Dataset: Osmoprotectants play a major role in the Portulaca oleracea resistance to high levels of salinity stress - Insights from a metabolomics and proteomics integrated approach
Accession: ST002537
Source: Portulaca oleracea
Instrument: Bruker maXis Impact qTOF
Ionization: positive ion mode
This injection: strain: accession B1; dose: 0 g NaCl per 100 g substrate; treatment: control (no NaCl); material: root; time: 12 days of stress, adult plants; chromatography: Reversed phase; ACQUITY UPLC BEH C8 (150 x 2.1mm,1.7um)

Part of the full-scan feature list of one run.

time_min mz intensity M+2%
15.00 307.2 4.0e3 -
15.05 124.1 4.2e3 -
15.07 301.1 6.8e4 3
15.07 446.2 3.0e3 -
15.08 317.1 8.0e3 -
15.08 279.2 7.7e3 -
15.08 124.1 3.9e3 -
15.08 276.1 3.3e3 -
15.08 223.1 2.7e3 -
15.08 149.0 9.4e4 -
15.08 205.1 3.0e4 -
15.08 579.3 4.7e3 -
15.08 316.1 3.1e3 -
15.08 220.0 2.9e3 -
15.13 124.1 4.3e3 -
15.16 273.2 2.7e3 -
15.26 228.2 7.0e3 -
15.27 282.3 3.5e3 -
15.27 383.3 6.2e3 -
15.28 727.5 2.6e3 -
15.29 722.5 3.7e3 -
15.30 678.5 6.8e3 -
15.30 683.4 4.0e3 -
15.30 550.6 3.8e3 -
15.30 327.2 3.6e3 -
15.32 339.3 9.4e3 -
15.32 102.1 6.6e3 -
15.32 639.4 5.0e3 -
15.33 634.5 8.9e3 19
15.33 295.2 6.7e3 -
15.33 205.1 2.6e3 -
15.33 349.3 2.8e3 -
15.34 257.2 2.5e3 -
15.34 315.2 1.5e4 -
15.34 262.2 4.0e3 -
15.35 595.4 6.0e3 -
15.35 590.4 1.1e4 -
15.35 327.2 6.1e3 -
15.35 371.3 4.2e3 -
15.35 611.4 3.0e3 -
15.35 305.3 2.8e3 -
15.36 567.3 2.6e3 -
15.37 546.4 1.2e4 -
15.37 507.3 9.6e3 -
15.37 551.4 7.4e3 -
15.38 331.2 3.0e3 -
15.38 441.2 2.8e3 -
15.39 463.3 1.1e4 -
15.39 502.4 7.0e3 -
15.39 420.3 3.9e3 -
15.39 375.3 1.6e4 -
15.40 458.3 5.4e3 -
15.40 522.6 5.0e3 -
15.40 397.3 3.6e3 -
15.40 508.3 3.3e3 -
15.40 419.3 1.5e4 -
15.40 441.3 2.7e3 -
15.40 228.2 2.7e3 -
15.41 227.1 4.7e3 -
15.41 414.3 2.5e3 -
15.44 425.2 1.2e4 -
15.45 254.2 8.6e3 -
15.48 270.3 4.6e3 -
15.49 102.1 9.4e3 -
15.52 124.1 1.0e4 -
15.56 158.2 3.7e3 -
15.60 329.2 1.7e4 -
15.61 219.1 4.7e3 -
15.63 570.5 2.9e3 -
15.64 87.0 3.8e3 -
15.64 385.3 3.0e3 -
15.66 309.2 3.2e3 -
15.67 263.2 2.6e3 -
15.68 280.3 4.0e3 -
15.69 637.9 3.0e3 -
15.70 251.0 4.6e3 -
15.70 650.4 3.3e3 -
15.71 102.1 1.1e4 -
15.73 606.4 4.3e3 -
15.73 600.5 2.6e3 -
15.73 635.5 2.7e3 -
15.74 562.3 3.3e3 -
15.74 385.3 4.2e3 -
15.74 567.3 4.0e3 -
15.75 523.3 4.7e3 -
15.75 561.4 2.7e3 -
15.76 556.4 4.3e3 -
15.76 357.2 3.5e3 -
15.77 517.4 3.6e3 -
15.77 96.0 2.7e3 -
15.78 512.4 5.9e3 -
15.78 479.2 4.0e3 -
15.79 468.4 5.8e3 -
15.79 357.2 5.5e3 -
15.80 473.3 7.0e3 -
15.80 424.4 4.7e3 -
15.80 151.1 3.3e3 -
15.81 385.3 2.8e4 -
15.81 297.2 1.8e4 -
15.81 429.3 1.4e4 -
15.81 380.3 3.4e3 -
15.81 341.3 4.5e4 4
15.81 319.3 1.6e4 -
15.81 363.3 1.4e4 -
15.81 275.3 5.3e3 -
15.82 399.3 9.5e3 -
15.82 407.3 4.5e3 -
15.84 421.4 3.1e3 -
15.85 355.3 1.2e4 -
15.85 102.1 9.6e3 -
15.86 619.4 4.0e3 -
15.86 488.4 2.5e3 -
15.89 614.5 5.8e3 -
15.89 658.5 4.6e3 -
15.89 663.5 2.7e3 -
15.89 637.3 2.5e3 -
15.90 102.1 1.1e4 -
15.91 570.5 7.4e3 -
15.91 527.4 3.3e3 -
15.92 102.1 9.3e3 -
15.92 118.1 5.1e3 -
15.93 503.3 2.7e3 -
15.93 575.4 4.9e3 -
15.94 570.5 7.1e3 -
15.94 507.9 2.5e3 -
15.94 487.4 9.2e3 -
15.94 526.4 8.5e3 -
15.95 443.3 1.4e4 -
15.95 531.4 5.9e3 -
15.95 591.4 2.7e3 -
15.95 482.4 9.7e3 -
15.95 394.4 2.7e3 -
15.96 399.3 1.6e4 -
15.96 377.3 7.4e3 -
15.97 547.4 4.5e3 -
15.97 371.3 3.1e3 -
15.98 355.3 1.7e4 -
15.98 444.3 4.6e3 -
15.98 421.4 3.8e3 -
15.99 333.3 5.0e3 -
16.01 598.5 2.6e3 -
16.03 483.4 3.0e3 -
16.04 559.4 2.9e3 -
16.05 579.9 3.0e3 -
16.06 102.1 1.2e4 -
16.06 619.4 2.6e3 -
16.07 580.4 2.5e3 -
16.09 619.4 2.6e3 -
16.09 570.5 5.9e3 -
16.09 195.1 3.4e3 -
16.11 284.3 2.9e3 -
16.12 385.3 2.7e3 -
16.12 438.4 4.9e3 -
16.12 488.4 2.7e3 -
16.14 102.1 1.1e4 -
16.19 256.3 1.0e4 -
16.26 425.3 6.2e3 -
16.29 102.1 1.1e4 -
16.29 696.0 3.4e3 -
16.30 369.3 5.2e3 -
16.31 102.1 9.4e3 -
16.31 273.1 6.9e3 -
16.31 311.3 3.5e3 -
16.32 283.3 8.0e3 -
16.33 102.1 1.1e4 -
16.35 194.1 2.9e3 -
16.36 282.3 5.3e4 -
16.36 265.3 5.7e3 -
16.36 247.2 3.4e3 -
16.38 102.1 1.0e4 -
16.39 283.3 5.4e3 -
16.39 393.3 2.5e3 -
16.42 397.3 1.0e4 -
16.42 393.3 9.4e3 -
16.43 102.1 1.1e4 -
16.43 270.3 4.6e3 -
16.44 413.3 5.0e3 -
16.45 375.3 2.7e3 -
16.47 393.3 3.0e4 -
16.47 429.2 2.6e3 -
16.49 371.1 2.9e3 -
16.53 457.3 2.7e3 -
16.54 393.3 3.6e4 6
16.55 102.1 1.1e4 -
16.55 371.3 5.6e3 -
16.56 409.3 6.3e3 -
16.57 393.3 4.0e4 -
16.57 457.3 3.4e3 -
16.57 259.2 3.1e3 -
16.59 457.3 3.1e3 -
16.62 457.3 4.3e3 -
16.68 479.2 7.7e3 -
16.68 393.3 6.0e3 -
16.68 495.2 4.3e3 -
16.70 435.3 3.0e3 -
16.71 323.1 1.0e4 -
16.71 305.1 1.0e4 -
16.74 102.1 1.1e4 -
16.75 393.3 5.0e3 -
16.77 217.1 3.4e3 -
16.77 108.5 3.0e3 -
16.78 393.3 5.6e3 -
16.78 261.1 3.0e3 -
16.81 608.9 4.2e3 -
16.85 101.1 1.2e4 -
16.86 393.3 4.8e3 -
16.86 667.5 2.7e3 -
16.87 523.3 3.3e3 -
16.87 609.4 3.2e3 -
16.91 666.9 3.9e3 -
16.91 147.0 3.4e3 -
16.91 371.2 7.1e3 -
16.92 122.0 2.6e4 -
16.93 178.1 1.5e4 -
16.93 124.0 1.2e4 -
16.93 132.0 1.0e4 -
16.93 130.2 5.0e3 -
16.93 309.1 3.7e3 -
16.93 545.4 2.5e3 -
16.93 669.4 3.8e3 -
16.93 501.4 3.4e3 -
16.94 145.0 6.0e3 -
16.94 439.1 3.0e3 -
16.94 362.9 3.0e3 -
16.95 369.3 7.5e3 -
16.95 457.3 4.5e3 -
16.95 81.0 2.7e3 -
16.95 227.0 1.3e4 -
16.95 91.0 1.1e4 -
16.95 159.0 6.7e3 -
16.95 611.4 4.6e3 -
16.95 130.2 3.9e3 -
16.95 611.9 3.3e3 -
16.95 669.9 2.9e3 -
16.96 102.1 2.8e4 -
16.96 413.3 6.2e3 -
16.97 256.3 4.5e3 -
16.97 310.9 3.3e3 -
16.97 385.3 2.5e3 -
16.98 325.3 8.4e3 -
16.98 378.9 3.8e3 -
16.98 446.9 3.6e3 -
16.98 462.9 3.3e3 -
16.99 242.9 1.6e4 -
16.99 667.0 3.0e3 -
17.00 174.9 3.5e3 -
17.01 394.9 5.3e3 -
17.01 522.6 3.1e3 -
17.02 326.9 3.4e3 -
17.02 264.8 2.9e3 -
17.02 342.9 2.7e3 -
17.02 258.9 1.6e4 -
17.03 410.8 4.5e3 -
17.03 276.9 3.3e3 -
17.03 426.8 3.5e3 -
17.04 274.9 1.3e4 -
17.04 194.1 7.8e3 -
17.04 478.8 3.2e3 -
17.04 289.0 3.1e3 -
17.04 485.3 3.0e3 -
17.05 190.9 5.4e3 -
17.05 206.9 3.4e3 -
17.05 494.8 3.3e3 -
17.05 290.8 2.8e3 -
17.05 122.9 1.6e4 -
17.05 248.9 2.8e3 -
17.06 112.9 3.0e3 -
17.07 422.3 3.8e3 -
17.07 522.6 3.2e3 -
17.07 455.1 2.6e3 -
17.07 139.9 2.6e3 -
17.08 387.1 5.9e3 -
17.08 262.0 4.2e3 -
17.08 403.1 4.1e3 -
17.08 664.5 2.8e3 -
17.08 327.1 2.6e3 -
17.08 134.0 4.3e3 -
17.09 118.0 2.3e4 -
17.09 124.0 1.2e4 -
17.09 338.3 4.7e3 -
17.09 406.3 3.9e3 -
17.09 368.4 3.5e3 -
17.09 225.1 3.0e3 -
17.10 156.0 1.4e4 -
17.10 284.3 9.6e3 -
17.10 467.8 4.1e3 -
17.10 485.8 3.1e3 -
17.10 118.1 7.1e4 4
17.10 247.2 2.1e4 -
17.10 180.0 1.1e4 -
17.10 471.8 8.7e3 -
17.10 203.0 8.7e3 -
17.10 320.9 8.1e3 -
17.10 124.0 6.2e3 -
17.10 453.8 5.0e3 -
17.10 182.0 4.9e3 -
17.10 465.2 4.6e3 -
17.10 513.8 4.2e3 -
17.10 489.8 3.8e3 -
17.10 322.9 3.6e3 -
17.10 531.9 2.8e3 -
17.10 220.0 2.7e3 -
17.11 97.0 2.5e5 -
17.11 99.5 2.1e5 -
17.11 144.0 1.3e5 -
17.11 162.0 7.0e4 -
17.11 185.0 5.9e4 -
17.11 146.0 4.4e4 -
17.11 164.0 2.3e4 -
17.11 187.0 1.9e4 -
17.11 115.0 1.7e4 -
17.11 140.0 1.1e4 -
17.11 309.9 1.1e4 -
17.11 291.9 9.0e3 -
17.11 293.9 6.9e3 -
17.11 149.0 6.9e3 -
17.11 148.0 6.4e3 -
17.11 128.0 6.4e3 -
17.11 250.9 5.7e3 -
17.11 268.9 5.0e3 -
17.11 133.0 4.7e3 -
17.11 252.9 4.5e3 -
17.11 302.9 4.3e3 -
17.11 172.0 4.1e3 -
17.11 270.9 3.6e3 -
17.11 286.9 3.4e3 -
17.11 202.0 3.1e3 -
17.11 281.9 2.9e3 -
17.11 283.9 2.7e3 -
17.11 297.9 2.7e3 -
17.11 98.0 9.3e4 20
17.11 224.1 3.7e4 -
17.11 112.0 1.9e4 -
17.11 141.0 1.1e4 -
17.11 96.5 9.9e3 -
17.11 97.5 9.5e3 -
17.11 89.5 8.0e3 -
17.11 311.9 6.5e3 -
17.11 110.0 5.4e3 -
17.11 111.5 4.9e3 -
17.11 332.9 4.2e3 -
17.11 142.0 3.9e3 -
17.11 151.0 3.5e3 -
17.11 95.0 3.4e3 -
17.11 306.9 3.0e3 -
17.11 307.9 2.7e3 -
17.11 81.0 2.6e3 -
17.12 88.0 2.7e5 -
17.12 108.5 1.4e5 -
17.12 100.5 1.0e5 4
17.12 89.0 9.3e4 -
17.12 109.5 5.4e4 -
17.12 111.0 5.2e4 -
17.12 116.0 4.7e4 -
17.12 79.0 4.0e4 -
17.12 106.0 3.4e4 -
17.12 117.0 2.4e4 -
17.12 90.5 2.1e4 -
17.12 139.0 2.0e4 -
17.12 80.0 1.6e4 -
17.12 134.0 1.6e4 -
17.12 118.0 1.5e4 -
17.12 90.0 1.4e4 -
17.12 88.5 1.2e4 -
17.12 107.0 1.2e4 -
17.12 99.0 1.1e4 -
17.12 84.0 1.0e4 -
17.12 110.5 9.0e3 -
17.12 109.0 8.7e3 -
17.12 141.0 7.9e3 -
17.12 127.0 7.7e3 -
17.12 91.5 7.5e3 -
17.12 120.0 7.2e3 -
17.12 143.0 6.4e3 -
17.12 125.0 6.1e3 -
17.12 171.0 5.9e3 -
17.12 85.0 5.2e3 -
17.12 94.0 4.5e3 -
17.12 85.0 4.4e3 -
17.12 117.5 3.8e3 -
17.12 112.5 3.5e3 -
17.12 106.5 3.3e3 -
17.12 157.0 2.9e3 -
17.12 78.5 2.8e3 -
17.12 174.0 2.7e3 -
17.12 179.0 2.7e3 -
17.12 126.0 2.7e3 -
17.12 93.0 1.0e4 -
17.12 87.5 9.7e3 -
17.12 96.0 8.5e3 -
17.12 105.0 7.9e3 -
17.12 136.0 6.7e3 -
17.12 91.0 4.6e3 -
17.12 154.0 3.9e3 -
17.12 143.0 3.7e3 -
17.12 108.0 3.6e3 -
17.12 76.0 3.6e3 -
17.12 115.0 3.3e3 -
17.12 85.0 3.3e3 -
17.12 161.0 3.0e3 -
